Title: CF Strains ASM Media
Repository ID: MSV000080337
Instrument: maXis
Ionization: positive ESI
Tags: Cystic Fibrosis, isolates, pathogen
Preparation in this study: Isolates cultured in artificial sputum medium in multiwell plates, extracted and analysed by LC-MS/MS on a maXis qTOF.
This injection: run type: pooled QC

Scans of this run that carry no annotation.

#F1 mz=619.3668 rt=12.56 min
95.0478:22, 233.2292:17, 291.9225:18, 327.2225:18, 371.9654:21, 393.9591:25, 413.9869:32, 440.3435:18, 455.9904:35, 458.0458:19, 475.9906:34, 476.9952:25, 477.9869:29, 511.0371:19, 515.3105:20, 540.0023:30, 547.1678:21, 558.0212:20, 574.3835:26, 616.4504:19, 616.5817:19, 619.3692:100

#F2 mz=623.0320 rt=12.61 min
137.0299:16, 190.9303:19, 215.1575:16, 267.9420:19, 311.1258:16, 312.9482:18, 340.3603:21, 351.3000:25, 369.3103:17, 373.9668:22, 395.9714:23, 413.9771:25, 455.9818:33, 475.9960:32, 477.9973:47, 540.0047:44, 558.0175:65, 619.3638:23, 620.3686:34, 620.4474:23, 620.5739:27, 623.0291:100

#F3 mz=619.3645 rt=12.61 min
80.9504:24, 85.1034:23, 95.0866:18, 166.0914:23, 191.9535:21, 198.9144:24, 226.9518:28, 243.9416:19, 281.0889:19, 290.9249:21, 371.9756:19, 415.9739:34, 455.9903:37, 460.5000:21, 475.9887:30, 540.0007:93, 541.0043:19, 558.0157:26, 612.9271:26, 616.5734:21, 617.4593:29, 619.3657:100

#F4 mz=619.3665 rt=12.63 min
165.1654:21, 209.1584:24, 213.0169:22, 248.9282:23, 271.9298:25, 287.1570:24, 352.9451:44, 359.0661:22, 372.9425:30, 380.3766:21, 395.9750:25, 415.9747:23, 417.9768:23, 455.9768:20, 457.2724:21, 477.9911:32, 478.9819:21, 503.4002:24, 540.0071:98, 540.0696:24, 617.4420:23, 619.3638:100

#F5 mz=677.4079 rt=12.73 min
115.0742:12, 166.0530:12, 190.1538:12, 194.1271:14, 252.2661:14, 254.3011:17, 283.3062:15, 284.2673:17, 310.3165:13, 399.3404:13, 498.2708:12, 511.2264:12, 522.1973:12, 551.3115:14, 561.5836:13, 570.5269:18, 607.4032:11, 652.9402:12, 674.6288:12, 675.4451:12, 675.5983:11, 677.4064:100

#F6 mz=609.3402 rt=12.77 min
132.9996:12, 145.0895:10, 152.9830:12, 153.0568:14, 183.0023:9, 205.1361:10, 222.0852:11, 265.2679:11, 269.2911:10, 282.2769:10, 285.0136:12, 308.3380:10, 309.3231:9, 329.2400:10, 344.9877:10, 375.1149:11, 397.1669:10, 567.4927:11, 589.3930:14, 606.6097:17, 607.3151:12, 609.3405:100

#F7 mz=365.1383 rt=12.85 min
90.9741:62, 105.0479:46, 149.1276:41, 158.9630:100, 185.1705:41, 189.0397:65, 218.0419:27, 292.8505:51, 293.0682:33, 305.2039:40, 348.3700:68, 349.3130:48, 363.2363:32, 363.2780:35, 365.1330:38

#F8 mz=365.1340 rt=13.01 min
90.9760:88, 107.0848:94, 135.1213:92, 182.8970:66, 183.1778:97, 186.1589:65, 193.0785:86, 196.0425:85, 199.0796:94, 213.0252:100, 245.0695:63, 289.1405:78, 292.1261:46, 305.2071:83, 311.1674:63, 321.1664:58, 324.3340:37, 361.2383:45, 363.1636:68, 363.4102:58

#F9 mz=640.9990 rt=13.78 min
221.0758:53, 250.9803:41, 268.9614:53, 276.9681:46, 299.9517:52, 309.1548:62, 314.2224:40, 344.9392:56, 355.1142:69, 439.8558:60, 448.3680:43, 462.8746:66, 476.8783:42, 478.9990:75, 487.2964:51, 518.2300:46, 552.9678:49, 569.2549:47, 578.7225:46, 597.3478:75, 602.0243:100, 602.9285:49

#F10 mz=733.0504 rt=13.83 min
223.0455:10, 259.9714:8, 331.9427:11, 344.1494:8, 377.0261:10, 386.0243:10, 464.8694:7, 525.7460:7, 546.8610:7, 549.9426:8, 560.8013:9, 584.3162:7, 602.7817:8, 619.7565:7, 622.0278:8, 623.1064:7, 626.2911:8, 643.8790:9, 644.0119:100, 644.7974:8, 645.0144:11, 691.9412:10

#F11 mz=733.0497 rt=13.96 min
115.0358:9, 115.0848:9, 149.0159:7, 397.0393:7, 414.2781:8, 434.7716:8, 463.4219:8, 468.8811:7, 532.3665:7, 567.3400:8, 575.3891:13, 592.0878:12, 598.7183:9, 622.0211:7, 624.0247:10, 626.7986:9, 643.6924:8, 644.0112:100, 645.0178:13, 651.2847:11, 674.0809:7, 679.9929:8
